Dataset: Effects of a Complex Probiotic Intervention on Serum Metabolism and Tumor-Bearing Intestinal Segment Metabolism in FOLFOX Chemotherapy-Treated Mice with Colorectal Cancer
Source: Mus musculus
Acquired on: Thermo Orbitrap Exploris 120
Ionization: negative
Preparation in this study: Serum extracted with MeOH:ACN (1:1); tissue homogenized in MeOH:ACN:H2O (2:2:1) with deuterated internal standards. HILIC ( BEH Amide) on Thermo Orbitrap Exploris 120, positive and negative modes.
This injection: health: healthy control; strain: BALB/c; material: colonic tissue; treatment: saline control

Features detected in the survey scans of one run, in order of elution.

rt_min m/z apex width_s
3.05 172.985 2.0e5 5
3.05 806.249 2.0e5 5
3.05 412.906 2.0e5 5
3.05 1153.629 1.8e5 4
3.05 329.192 1.6e5 4
3.05 973.679 1.6e5 3
3.05 1055.656 1.5e5 4
3.05 1020.674 1.3e5 4
3.06 648.850 1.3e6 7
3.06 253.129 9.0e5 3
3.06 219.098 7.0e5 2
3.06 119.016 6.8e5 3
3.06 757.753 4.9e5 5
3.06 689.783 4.0e5 10
3.06 707.772 3.8e5 5
3.06 352.211 3.0e5 3
3.06 888.719 3.0e5 3
3.06 202.938 2.9e5 3
3.06 807.735 2.9e5 5
3.06 739.770 2.8e5 6
3.06 986.691 2.8e5 6
3.06 742.775 2.4e5 7
3.06 924.687 2.4e5 4
3.06 177.039 2.4e5 7
3.06 159.029 2.3e5 9
3.06 639.807 2.3e5 5
3.06 706.776 2.2e5 5
3.06 592.831 2.0e5 5
3.06 789.751 2.0e5 8
3.06 233.029 1.9e5 14
3.06 1074.632 1.6e5 5
3.06 758.253 1.4e5 7
3.07 244.093 7.0e5 3
3.07 179.038 6.1e5 3
3.07 242.043 4.6e5 4
3.07 190.035 3.7e5 8
3.07 137.996 3.6e5 12
3.07 690.778 3.5e5 5
3.07 658.782 3.3e5 8
3.07 758.743 3.1e5 7
